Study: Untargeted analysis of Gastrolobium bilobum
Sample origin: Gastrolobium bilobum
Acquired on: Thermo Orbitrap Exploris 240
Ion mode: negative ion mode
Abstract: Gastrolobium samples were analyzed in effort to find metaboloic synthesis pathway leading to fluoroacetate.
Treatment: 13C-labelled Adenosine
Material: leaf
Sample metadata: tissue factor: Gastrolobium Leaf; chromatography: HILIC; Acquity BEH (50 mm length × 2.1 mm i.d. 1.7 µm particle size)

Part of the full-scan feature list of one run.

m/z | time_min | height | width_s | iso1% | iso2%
231.012 | 1.31 | 8.5e4 | 2 | - | -
216.915 | 1.31 | 8.0e4 | 2 | - | -
195.811 | 1.31 | 7.3e4 | 2 | - | -
256.822 | 1.31 | 6.8e4 | 1 | - | -
274.950 | 1.31 | 6.6e4 | 2 | - | -
273.002 | 1.31 | 5.4e4 | 1 | - | -
217.948 | 1.31 | 4.9e4 | 3 | - | -
255.822 | 1.32 | 5.2e5 | 1 | - | -
257.819 | 1.32 | 5.2e5 | 1 | - | -
245.130 | 1.32 | 3.5e5 | 1 | 17 | -
59.014 | 1.32 | 3.1e5 | 2 | - | -
186.056 | 1.32 | 2.6e5 | 1 | 12 | -
291.135 | 1.32 | 2.4e5 | 1 | 20 | -
295.031 | 1.32 | 2.3e5 | 3 | - | -
299.866 | 1.32 | 1.4e5 | 2 | - | -
279.858 | 1.32 | 1.2e5 | 1 | - | -
227.869 | 1.32 | 6.4e4 | 2 | - | -
189.004 | 1.32 | 3.5e5 | 2 | - | -
261.892 | 1.32 | 2.1e5 | 2 | - | -
259.816 | 1.32 | 1.8e5 | 1 | - | -
263.889 | 1.32 | 1.7e5 | 2 | - | -
208.912 | 1.32 | 1.3e5 | 2 | - | -
185.926 | 1.32 | 8.4e4 | 3 | - | -
243.881 | 1.32 | 7.7e4 | 2 | - | -
177.063 | 1.32 | 7.4e4 | 1 | - | -
168.836 | 1.32 | 7.2e4 | 3 | - | -
224.005 | 1.32 | 1.4e5 | 3 | - | -
202.929 | 1.32 | 1.3e5 | 7 | - | -
229.866 | 1.32 | 5.8e4 | 2 | - | -
79.018 | 1.32 | 5.2e4 | 4 | - | -
242.015 | 1.32 | 2.5e5 | 3 | - | -
170.833 | 1.32 | 1.2e5 | 2 | - | -
158.847 | 1.32 | 1.0e5 | 5 | - | -
357.880 | 1.32 | 6.3e4 | 2 | - | -
172.831 | 1.32 | 6.0e4 | 3 | - | -
434.109 | 1.32 | 4.5e4 | 2 | - | -
475.182 | 1.33 | 2.4e5 | 2 | 23 | -
315.833 | 1.33 | 8.8e4 | 3 | - | -
267.848 | 1.33 | 7.5e4 | 4 | - | -
178.815 | 1.33 | 6.5e4 | 5 | - | -
164.836 | 1.33 | 5.4e5 | 9 | - | -
492.173 | 1.33 | 1.8e5 | 1 | 29 | -
297.119 | 1.33 | 5.4e4 | 2 | - | -
159.030 | 1.33 | 1.9e5 | 2 | - | -
348.859 | 1.33 | 9.1e4 | 4 | - | -
293.013 | 1.33 | 8.8e4 | 4 | - | -
190.888 | 1.33 | 8.6e4 | 3 | - | -
104.007 | 1.33 | 7.5e4 | 3 | - | -
465.153 | 1.33 | 5.5e4 | 1 | - | -
163.840 | 1.33 | 5.0e4 | 6 | - | -
265.877 | 1.33 | 4.9e4 | 3 | - | -
314.109 | 1.33 | 7.4e4 | 2 | - | -
80.002 | 1.33 | 6.3e4 | 1 | - | -
388.842 | 1.33 | 5.6e4 | 3 | - | -
269.053 | 1.34 | 1.5e5 | 1 | - | -
427.161 | 1.34 | 9.3e4 | 1 | - | -
214.996 | 1.34 | 8.4e4 | 4 | - | -
189.077 | 1.34 | 3.4e5 | 2 | 12 | -
464.141 | 1.34 | 2.2e5 | 2 | - | -
311.063 | 1.34 | 5.8e4 | 1 | - | -
68.014 | 1.34 | 6.4e4 | 7 | - | -
249.942 | 1.34 | 4.6e4 | 5 | - | -
447.151 | 1.34 | 1.8e5 | 2 | - | -
337.960 | 1.34 | 9.4e4 | 2 | - | -
437.122 | 1.34 | 6.0e4 | 2 | - | -
216.026 | 1.34 | 5.1e4 | 1 | - | -
317.112 | 1.34 | 4.6e4 | 5 | - | -
248.925 | 1.35 | 3.3e5 | 3 | - | -
315.016 | 1.35 | 2.1e5 | 2 | - | -
255.037 | 1.35 | 1.8e5 | 2 | - | -
364.981 | 1.35 | 6.8e4 | 1 | - | -
442.887 | 1.35 | 5.4e4 | 2 | - | -
205.994 | 1.35 | 5.2e4 | 3 | - | -
250.922 | 1.35 | 2.5e5 | 3 | - | -
303.060 | 1.35 | 2.0e5 | 1 | 15 | -
276.899 | 1.35 | 9.3e4 | 2 | - | -
215.019 | 1.35 | 6.2e4 | 2 | - | -
303.918 | 1.35 | 5.5e4 | 2 | - | -
279.954 | 1.35 | 5.3e4 | 2 | - | -
364.944 | 1.35 | 8.9e4 | 2 | - | -
150.042 | 1.35 | 8.1e4 | 2 | - | -
208.986 | 1.35 | 6.4e4 | 2 | - | -
187.003 | 1.35 | 4.9e4 | 1 | - | -
278.896 | 1.35 | 6.7e4 | 2 | - | -
313.947 | 1.35 | 5.8e4 | 2 | - | -
325.042 | 1.35 | 5.6e4 | 1 | - | -
294.961 | 1.35 | 4.7e4 | 1 | - | -
296.956 | 1.36 | 5.6e5 | 2 | 8 | 14
152.023 | 1.36 | 1.1e5 | 2 | - | -
68.996 | 1.36 | 7.4e4 | 2 | - | -
492.869 | 1.36 | 6.6e4 | 1 | - | -
250.951 | 1.36 | 6.5e4 | 2 | - | -
252.920 | 1.36 | 6.0e4 | 2 | - | -
221.842 | 1.36 | 4.9e4 | 4 | - | -
108.020 | 1.36 | 4.6e4 | 2 | - | -
219.014 | 1.36 | 1.7e5 | 3 | - | -
286.928 | 1.36 | 1.4e5 | 2 | - | -
162.893 | 1.36 | 6.1e4 | 11 | - | -
318.938 | 1.36 | 5.5e4 | 2 | - | -
150.018 | 1.36 | 5.2e4 | 2 | - | -
